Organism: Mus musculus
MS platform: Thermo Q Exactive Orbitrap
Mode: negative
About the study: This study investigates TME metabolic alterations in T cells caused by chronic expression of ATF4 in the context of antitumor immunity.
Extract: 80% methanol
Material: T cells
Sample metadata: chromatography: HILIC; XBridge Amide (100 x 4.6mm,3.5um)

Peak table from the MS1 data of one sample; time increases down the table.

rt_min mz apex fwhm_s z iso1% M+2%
4.10 171.066 8.4e4 203 - - -
4.10 171.027 6.3e4 66 - - -
4.10 204.036 5.5e4 48 - - -
4.10 243.098 4.7e4 76 - - -
4.10 141.031 4.5e4 20 - - -
4.10 112.023 4.4e4 180 - - -
4.10 180.067 4.1e4 17 - - -
4.10 228.205 3.7e4 72 - - -
4.10 359.078 3.6e4 25 - - -
4.10 847.632 3.3e4 17 - - -
4.10 170.082 2.6e4 44 - - -
4.10 837.555 2.4e4 14 - - -
4.10 174.060 2.3e4 10 - - -
4.10 126.039 2.3e4 10 - - -
4.13 120.993 2.8e5 12 1 9 -
4.13 121.045 1.4e5 19 - - -
4.13 121.019 7.4e4 24 - - -
4.13 221.004 5.1e4 31 - - -
4.13 121.010 4.7e4 34 - - -
4.13 138.056 3.1e4 60 - - -
4.16 356.103 1.2e5 37 - - -
4.16 473.282 8.7e4 31 - - -
4.16 130.244 8.3e4 10 - - -
4.16 215.092 6.8e4 39 - - -
4.16 130.098 5.5e4 42 - - -
4.16 158.995 4.7e4 29 - - -
4.16 122.028 4.6e4 32 - - -
4.16 116.043 3.9e4 53 - - -
4.16 175.061 3.5e4 32 - - -
4.16 804.616 3.3e4 15 - - -
4.16 181.051 3.3e4 39 - - -
4.16 241.181 3.2e4 86 - - -
4.19 130.051 3.2e5 38 - - -
4.19 157.087 2.7e5 84 - - -
4.19 145.098 2.7e5 294 1 8 -
4.19 124.040 2.4e5 7 - - -
4.19 279.233 3.8e4 85 - - -
4.19 200.129 3.3e4 134 - - -
4.19 111.009 3.0e4 146 - - -
4.19 163.080 2.5e4 36 - - -
4.19 173.093 2.5e4 10 - - -
4.22 120.889 3.1e5 12 - - -
4.22 121.035 2.2e5 43 - - -
4.22 121.037 1.5e5 53 - - -
4.22 130.095 6.9e4 114 - - -
4.22 120.751 5.3e4 34 - - -
4.22 143.991 4.7e4 42 - - -
4.22 751.552 3.6e4 27 - - -
4.22 201.077 3.4e4 45 - - -
4.22 112.051 3.2e4 48 - - -
4.22 145.041 3.2e4 32 - - -
4.22 497.284 3.1e4 24 - - -
4.22 213.088 2.9e4 55 - - -
4.24 89.015 4.4e4 84 - - -
4.24 121.049 3.8e4 22 - - -
4.24 157.098 3.3e4 22 - - -
4.24 227.103 2.6e4 22 - - -
4.24 116.057 2.4e4 29 - - -
4.24 202.026 2.2e4 7 - - -
4.27 130.083 2.7e5 54 - - -
4.27 120.994 2.5e5 20 - - -
4.27 162.940 1.4e5 32 - - -
4.27 89.002 9.9e4 41 - - -
4.27 89.048 7.4e4 15 - - -
4.27 135.921 6.2e4 26 - - -
4.27 254.220 3.2e4 22 - - -
4.27 142.026 2.8e4 43 - - -
4.30 124.040 2.6e5 7 1 9 -
4.30 121.038 1.1e5 48 - - -
4.30 160.842 9.3e4 17 - - -
4.30 201.802 6.6e4 22 - - -
4.30 193.815 4.6e4 10 - - -
4.30 119.030 3.6e4 24 - - -
4.30 187.861 3.3e4 7 - - -
4.33 121.169 5.0e5 14 1 8 -
4.33 199.805 4.6e5 14 - - -
4.33 130.243 1.9e5 14 - - -
4.33 89.113 1.6e5 29 - - -
4.33 162.839 1.0e5 14 - - -
4.33 88.937 1.0e5 9 - - -
4.33 202.108 5.7e4 29 - - -
4.33 214.145 4.5e4 36 - - -
4.33 217.017 4.5e4 58 - - -
4.33 259.064 3.9e4 55 - - -
4.36 121.015 1.3e5 34 - - -
4.36 89.996 4.9e4 43 - - -
4.36 89.015 4.6e4 27 - - -
4.36 221.981 4.6e4 32 - - -
4.36 118.970 3.8e4 29 - - -
4.36 61.020 2.9e4 17 - - -
4.39 121.046 1.0e5 12 - - -
4.39 145.062 4.1e4 32 - - -
4.39 282.025 3.4e4 19 - - -
4.39 156.030 3.3e4 22 - - -
4.39 121.944 3.3e4 14 - - -
4.39 73.971 2.8e4 26 - - -
4.39 743.545 2.7e4 12 - - -
4.39 195.114 2.4e4 12 - - -
4.39 132.067 2.2e4 19 - - -
4.42 121.025 5.0e5 32 - - -
4.42 120.890 3.7e5 17 1 8 -
4.42 124.040 2.5e5 19 - - -
4.42 121.065 2.4e5 34 - - -
4.42 121.168 2.2e5 14 - - -
4.42 129.932 1.6e5 17 - - -
4.42 88.936 1.5e5 12 - - -
4.42 265.048 1.4e5 44 1 21 -
4.42 496.281 1.2e5 39 - - -
4.42 130.094 9.9e4 193 - - -
4.42 206.007 5.5e4 34 - - -
4.42 156.998 4.6e4 26 - - -
4.42 151.024 2.8e4 12 - - -
4.42 116.078 2.7e4 29 - - -
4.42 128.901 2.6e4 14 - - -
4.42 118.899 2.4e4 24 - - -
4.44 119.947 6.4e4 26 - - -
4.44 130.071 4.6e4 15 - - -
4.44 117.069 4.4e4 149 - - -
4.47 130.083 2.6e5 53 - - -
4.47 130.099 4.4e4 43 - - -
4.50 121.026 4.3e5 10 - - -
4.50 89.022 1.9e5 36 - - -
4.50 101.061 1.9e5 65 - - -
4.50 120.995 1.8e5 14 - - -
4.50 121.066 1.7e5 19 - - -
4.50 157.051 1.1e5 86 - - -
4.50 89.003 8.3e4 14 - - -
4.50 116.068 7.4e4 22 - - -
4.50 125.001 2.3e4 26 - - -
4.50 187.051 2.2e4 14 - - -
4.53 194.962 9.6e4 62 - - -
4.53 142.917 8.2e4 38 - - -
4.53 728.562 4.2e4 50 - - -
4.53 239.056 2.9e4 24 - - -
4.53 133.076 2.9e4 70 - - -
4.53 146.082 2.8e4 38 - - -
4.56 192.067 4.7e5 89 1 11 -
4.56 115.004 3.2e5 22 - - -
4.56 209.045 7.2e4 40 - - -
4.56 66.018 3.5e4 120 - - -
4.56 136.007 2.8e4 24 - - -
4.59 122.036 9.2e4 10 - - -
4.59 130.097 5.0e4 12 - - -
4.59 332.059 4.9e4 64 - - -
4.59 190.051 3.4e4 72 - - -
4.59 124.004 3.1e4 111 - - -
4.59 158.061 3.1e4 16 - - -
4.59 132.900 2.9e4 46 - - -
4.59 181.098 2.6e4 10 - - -
4.61 120.891 1.8e5 14 - - -
4.61 88.937 8.6e4 14 - - -
4.61 179.083 3.9e4 100 - - -
4.61 157.098 3.6e4 119 - - -
4.61 162.957 2.4e4 16 - - -
4.64 178.988 8.2e4 60 - - -
4.64 144.042 6.9e4 86 - - -
4.64 207.089 4.8e4 103 - - -
4.64 196.959 4.6e4 38 - - -
4.64 93.009 3.5e4 43 - - -
4.64 178.062 3.2e4 48 - - -
4.64 121.048 3.0e4 38 - - -
4.64 198.113 2.9e4 28 - - -
4.64 180.985 2.8e4 19 - - -
4.64 271.228 2.7e4 100 - - -
4.64 233.043 2.3e4 33 - - -
4.64 136.991 2.3e4 17 - - -
4.67 129.019 4.9e5 26 1 6 -
4.67 130.104 5.1e4 40 - - -
4.67 143.046 3.3e4 93 - - -
4.67 745.561 2.3e4 14 - - -
4.70 140.919 7.6e4 40 - - -
4.73 121.026 2.4e5 14 - - -
4.73 116.067 7.7e4 46 - - -
4.73 295.140 3.7e4 114 - - -
4.73 125.044 2.5e4 41 - - -
4.73 112.015 2.3e4 26 - - -
4.76 189.067 2.7e4 119 - - -
4.76 203.083 2.7e4 21 - - -
4.76 154.849 2.6e4 28 - - -
4.76 146.983 2.1e4 19 - - -
4.79 217.083 6.0e4 15 - - -
4.79 243.081 4.1e4 46 - - -
4.79 282.252 3.5e4 52 - - -
4.79 319.130 3.3e4 74 - - -
4.79 82.030 3.2e4 38 - - -
4.79 156.001 3.2e4 132 - - -
4.79 78.035 2.4e4 55 - - -
4.79 163.080 2.3e4 28 - - -
4.79 180.078 2.3e4 29 - - -
4.79 108.045 2.2e4 17 - - -
4.79 270.252 2.1e4 22 - - -
4.82 80.917 4.2e5 38 - - -
4.82 78.919 3.8e5 38 - - -
4.82 195.114 3.1e4 38 - - -
4.82 184.062 2.4e4 14 - - -
4.85 121.169 2.7e5 12 - - -
4.85 89.113 1.7e5 15 - - -
4.85 127.040 1.6e5 38 - - -
4.85 158.939 4.8e4 34 - - -
4.85 125.024 3.8e4 89 - - -
4.85 160.911 3.4e4 84 - - -
4.85 159.077 2.7e4 9 - - -
4.85 178.844 2.4e4 10 - - -
4.85 77.016 2.3e4 19 - - -
4.85 119.038 2.3e4 33 - - -
4.87 116.203 7.1e4 22 - - -
4.87 119.039 3.4e4 55 - - -
4.87 181.072 3.2e4 124 - - -
4.87 119.171 3.1e4 74 - - -
4.87 129.061 3.0e4 43 - - -
4.87 152.851 2.9e4 29 - - -
4.87 131.229 2.7e4 31 - - -
4.87 124.051 2.6e4 62 - - -
4.87 128.018 2.3e4 36 - - -
4.90 121.066 1.1e5 10 - - -
4.90 130.128 7.7e4 10 - - -
4.90 89.048 6.4e4 10 - - -
4.90 131.066 2.7e4 15 - - -
4.90 72.993 2.5e4 96 - - -
4.90 116.106 2.4e4 9 - - -
4.93 121.013 6.8e4 12 - - -
4.93 141.067 5.7e4 98 - - -
4.93 89.034 4.6e4 50 - - -
4.93 315.181 2.7e4 26 - - -
4.93 126.039 2.3e4 41 - - -
4.96 89.002 8.6e4 31 - - -
4.96 228.043 4.8e4 58 - - -
4.96 140.072 2.1e4 33 - - -
4.99 410.222 5.7e4 19 - - -
4.99 142.041 3.4e4 96 - - -
4.99 145.041 3.2e4 109 - - -
4.99 100.040 3.0e4 46 - - -
4.99 261.134 2.6e4 48 - - -
4.99 143.083 2.4e4 103 - - -
5.02 130.051 3.4e5 21 - - -
5.02 124.040 2.5e5 26 - - -
5.02 199.134 2.6e4 96 - - -
5.05 119.031 3.3e4 22 - - -
5.05 92.012 3.3e4 101 - - -
5.05 790.561 2.2e4 21 - - -
5.07 121.026 2.1e5 15 - - -
5.07 116.068 7.2e4 36 - - -
5.07 165.019 2.4e4 34 - - -
5.07 82.030 2.3e4 29 - - -
5.07 180.985 2.1e4 9 - - -
5.10 121.025 2.6e5 31 - - -
5.10 208.073 4.1e4 48 - - -
5.10 227.083 2.1e4 14 - - -
5.13 191.108 3.0e4 88 - - -
5.13 61.020 2.8e4 19 - - -
5.16 885.556 7.8e4 21 1 46 -
5.16 120.995 7.0e4 17 - - -
5.16 213.186 4.2e4 74 - - -
5.16 156.997 4.1e4 43 - - -
5.16 267.090 3.2e4 69 - - -
5.16 836.548 2.7e4 33 1 57 -
5.16 146.082 2.7e4 76 - - -
5.16 329.152 2.4e4 26 - - -
5.16 328.177 2.4e4 10 - - -
5.16 195.087 2.1e4 43 - - -
5.19 416.022 1.2e5 108 - - -
5.19 130.103 4.2e4 12 - - -
5.19 201.077 2.8e4 43 - - -
5.19 187.051 2.4e4 39 - - -
5.19 257.162 2.2e4 41 - - -
5.19 163.015 2.1e4 10 - - -
5.22 788.550 1.4e5 24 - - -
5.22 129.932 1.2e5 19 - - -
5.22 861.556 4.7e4 19 - - -
5.22 863.570 3.2e4 33 - - -
5.22 839.570 3.0e4 26 - - -
5.22 257.176 2.4e4 15 - - -
5.22 812.549 2.1e4 12 - - -
5.22 810.532 2.1e4 17 - - -
5.25 786.533 3.0e4 15 - - -
5.27 835.537 3.4e4 24 - - -
5.27 181.098 2.2e4 12 - - -
5.30 789.553 6.1e4 22 - - -
5.30 121.039 4.7e4 26 - - -
5.30 89.015 4.3e4 10 - - -
5.30 760.519 3.5e4 31 - - -
5.33 130.051 3.2e5 27 - - -
5.33 116.928 7.8e4 70 - - -
5.33 864.575 2.5e4 19 - - -
5.33 118.899 2.2e4 38 - - -
5.36 143.071 2.4e5 103 1 9 -
5.36 87.045 1.5e5 45 - - -
5.36 266.161 6.4e4 45 - - -
5.36 286.129 5.7e4 21 - - -
5.36 62.021 3.1e4 129 - - -
5.36 204.096 2.9e4 67 - - -
5.36 217.108 2.7e4 72 - - -
5.36 212.075 2.3e4 19 - - -
5.36 274.119 2.3e4 66 - - -
5.36 156.030 2.2e4 45 - - -
5.39 85.030 2.6e5 53 - - -
5.39 89.022 1.6e5 29 - - -
5.39 184.986 8.3e4 29 - - -
5.39 311.295 2.7e4 76 - - -
5.42 129.931 1.3e5 24 - - -
5.42 184.073 5.0e4 136 - - -
5.42 144.967 4.3e4 45 - - -
5.42 159.077 2.3e4 21 - - -
5.42 94.972 2.3e4 19 - - -
5.45 285.126 3.4e5 22 - - -
5.45 129.019 7.9e4 34 - - -
5.45 198.150 3.5e4 72 - - -
5.45 234.108 3.3e4 86 - - -
5.45 135.020 2.4e4 53 - - -
5.45 135.050 2.4e4 26 - - -
5.47 176.039 1.8e5 67 - - -
5.47 168.067 1.8e5 31 - - -
5.47 166.051 1.0e5 33 - - -
5.47 169.012 8.3e4 33 - - -
5.47 204.043 4.9e4 29 - - -
5.47 124.002 4.9e4 67 - - -
5.47 462.261 4.3e4 12 - - -
5.47 242.116 4.0e4 34 - - -
5.47 123.902 3.8e4 127 - - -
5.47 119.039 3.7e4 15 - - -
5.47 84.009 3.2e4 33 - - -
5.47 229.098 2.7e4 93 - - -
5.47 212.980 2.4e4 7 - - -
5.47 184.061 2.2e4 27 - - -
5.47 189.077 2.1e4 17 - - -
5.50 203.092 2.8e5 74 - - -
5.50 248.973 1.0e5 70 - - -
5.50 223.020 5.8e4 53 - - -
5.50 156.998 4.3e4 57 - - -
5.50 263.044 3.4e4 33 - - -
5.50 121.040 2.5e4 21 - - -
5.50 198.054 2.3e4 43 - - -
5.53 130.128 9.1e4 9 - - -
5.53 89.048 7.5e4 7 - - -
5.53 122.976 3.0e4 45 - - -
5.53 194.906 2.5e4 31 - - -
5.53 158.061 2.1e4 17 - - -
5.53 170.046 2.1e4 40 - - -
5.56 554.347 4.1e4 10 - - -
5.56 121.065 3.3e4 17 - - -
5.56 213.149 2.7e4 43 - - -
5.56 78.035 2.4e4 62 - - -
5.59 116.067 7.2e4 31 - - -
5.59 160.941 5.2e4 45 - - -
5.59 119.030 2.8e4 7 - - -
5.59 170.082 2.4e4 82 - - -
5.62 129.933 9.3e4 7 - - -
5.62 88.937 6.9e4 7 - - -
5.62 121.169 5.8e4 10 - - -
5.62 130.104 5.0e4 28 - - -
5.62 163.080 3.2e4 59 - - -
5.62 192.088 2.2e4 17 - - -
5.65 124.040 2.4e5 84 - - -
5.65 130.082 2.2e5 86 - - -
5.65 254.968 5.1e4 43 - - -
5.65 243.160 4.0e4 50 - - -
5.65 158.995 3.6e4 102 - - -
5.65 156.984 3.2e4 29 - - -
5.65 87.094 2.4e4 17 - - -
5.65 156.986 2.3e4 28 - - -
5.68 238.994 5.7e4 89 - - -
5.68 127.001 4.8e4 103 - - -
5.68 110.036 4.0e4 130 - - -
5.68 162.056 3.7e4 202 - - -
5.68 270.252 2.3e4 57 - - -
5.70 119.031 3.6e4 16 - - -
5.70 254.220 2.5e4 77 - - -
5.70 138.031 2.4e4 57 - - -
5.73 60.020 2.7e4 9 - - -
5.73 108.045 2.7e4 76 - - -
5.76 116.077 3.4e4 9 - - -
5.79 130.128 7.3e4 15 - - -
5.79 130.070 6.6e4 22 - - -
5.79 120.995 2.7e4 22 - - -
5.79 124.052 2.3e4 45 - - -
5.82 130.243 1.8e5 9 - - -
5.82 89.113 1.5e5 9 - - -
5.82 89.048 6.1e4 12 - - -
5.82 129.209 3.0e4 15 - - -
5.82 119.171 2.9e4 38 - - -
5.85 129.931 1.4e5 9 - - -
5.85 88.936 1.1e5 9 - - -
5.85 116.076 7.7e4 59 - - -
5.85 115.940 5.0e4 14 - - -
5.85 202.026 2.7e4 36 - - -
5.85 118.898 2.3e4 17 - - -
5.85 180.078 2.1e4 17 - - -
5.88 190.054 4.0e5 36 - - -
5.88 116.068 8.9e4 19 - - -
5.88 94.981 3.5e4 57 - - -
5.88 111.045 2.9e4 45 - - -
5.88 161.082 2.5e4 105 - - -
5.88 207.051 2.2e4 31 - - -
5.91 130.083 2.5e5 62 - - -
5.91 99.009 1.1e5 22 - - -
5.91 130.104 5.8e4 54 - - -
5.91 130.072 4.9e4 12 - - -
5.91 129.052 4.0e4 19 - - -
5.91 130.098 3.8e4 43 - - -
5.91 89.034 3.8e4 24 - - -
